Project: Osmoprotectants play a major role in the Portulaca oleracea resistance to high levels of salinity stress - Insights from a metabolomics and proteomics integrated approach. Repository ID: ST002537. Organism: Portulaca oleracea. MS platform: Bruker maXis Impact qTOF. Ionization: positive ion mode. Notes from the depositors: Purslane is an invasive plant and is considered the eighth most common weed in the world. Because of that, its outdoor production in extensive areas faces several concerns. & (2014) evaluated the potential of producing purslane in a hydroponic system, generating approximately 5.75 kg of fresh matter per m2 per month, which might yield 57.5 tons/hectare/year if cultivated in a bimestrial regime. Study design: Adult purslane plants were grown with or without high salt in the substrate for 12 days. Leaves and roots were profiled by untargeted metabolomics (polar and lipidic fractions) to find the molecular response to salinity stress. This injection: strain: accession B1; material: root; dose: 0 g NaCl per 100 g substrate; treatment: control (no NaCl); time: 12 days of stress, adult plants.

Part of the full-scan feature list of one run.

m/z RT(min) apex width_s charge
142.0 4.52 1.3e3 3 -
285.3 4.59 1.1e3 2 -
222.1 4.67 1.9e3 3 -
142.0 4.68 1.7e3 9 -
119.1 4.68 1.5e3 4 -
119.1 4.78 1.7e3 9 -
149.0 4.81 2.1e3 44 -
102.1 4.86 2.3e3 7 -
102.1 4.94 2.0e3 8 -
119.1 5.07 1.5e3 2 -
195.1 5.17 1.7e3 7 -
88.1 5.22 1.7e3 4 -
149.0 5.23 1.7e3 8 -
225.1 5.32 1.5e3 4 -
149.0 5.34 1.9e3 46 -
195.1 5.40 1.8e3 10 -
178.1 5.43 2.2e3 5 -
164.1 5.43 1.7e3 4 -
119.1 5.46 1.4e3 5 -
225.1 5.51 1.6e3 17 -
119.1 5.53 1.5e3 3 -
142.0 5.53 1.4e3 3 -
119.1 5.66 1.3e3 4 -
102.1 5.66 1.8e3 6 -
222.1 5.70 1.4e3 3 -
119.1 5.73 1.5e3 17 -
252.2 5.81 2.0e3 11 -
102.1 5.81 1.3e3 2 -
316.1 5.86 2.2e3 5 -
225.1 5.86 1.8e3 14 -
227.1 5.91 1.9e3 2 -
166.1 5.93 1.4e3 2 -
222.1 5.97 1.7e3 16 -
314.1 6.03 2.2e3 3 -
480.2 6.03 2.2e3 4 -
87.0 6.03 1.1e3 1 -
181.1 6.08 1.9e3 4 -
119.1 6.09 1.6e3 6 -
202.0 6.09 2.3e3 5 -
198.1 6.09 2.2e3 4 -
87.0 6.09 1.6e3 2 -
365.1 6.11 2.1e3 4 -
218.0 6.12 2.2e3 8 -
208.1 6.13 2.1e3 10 -
494.2 6.18 2.1e3 4 -
87.0 6.18 1.5e3 5 -
326.2 6.19 1.6e3 3 -
225.1 6.22 1.5e3 31 -
334.1 6.22 1.1e3 4 -
317.1 6.24 1.5e3 7 -
149.0 6.27 2.0e3 54 -
105.0 6.32 1.5e3 4 -
343.1 6.35 1.6e3 2 -
220.1 6.38 1.3e3 1 -
119.1 6.39 1.7e3 21 -
87.0 6.45 1.6e3 7 -
371.0 6.50 2.4e3 7 -
168.1 6.50 2.2e3 3 -
221.1 6.54 1.8e3 3 -
145.0 6.54 1.7e3 6 -
179.1 6.55 1.8e3 3 -
332.1 6.56 1.6e3 5 -
316.1 6.57 1.9e3 4 -
340.1 6.57 1.6e3 7 -
119.1 6.58 1.6e3 2 -
87.0 6.62 1.6e3 12 -
119.1 6.63 1.5e3 6 -
193.0 6.70 1.2e3 3 -
199.1 6.71 2.0e3 1 -
225.1 6.73 1.5e3 5 -
332.1 6.76 1.6e3 5 -
375.1 6.81 2.2e3 4 -
345.1 6.82 2.0e3 3 -
433.1 6.83 2.2e3 4 -
337.1 6.89 1.9e3 4 -
105.0 6.89 1.8e3 2 -
119.1 6.94 1.7e3 28 -
375.1 7.00 1.8e3 3 -
433.1 7.01 1.7e3 2 -
345.1 7.01 1.6e3 2 -
225.1 7.07 2.0e3 12 -
300.1 7.11 1.6e3 2 -
225.1 7.11 1.3e3 6 -
203.0 7.11 1.2e3 2 -
314.1 7.21 2.4e3 6 -
105.0 7.23 1.4e3 2 -
225.1 7.25 1.6e3 20 -
142.0 7.26 1.5e3 3 -
222.1 7.35 1.3e3 2 -
319.1 7.40 1.5e3 5 -
213.1 7.41 2.1e3 3 -
119.1 7.43 1.8e3 18 -
103.1 7.46 2.3e3 341 -
431.1 7.50 1.9e3 3 -
758.3 7.52 1.7e3 2 -
373.1 7.53 1.4e3 2 -
105.0 7.54 1.3e3 6 -
211.1 7.55 2.0e3 3 -
236.2 7.55 1.2e3 2 -
667.2 7.56 1.2e3 2 -
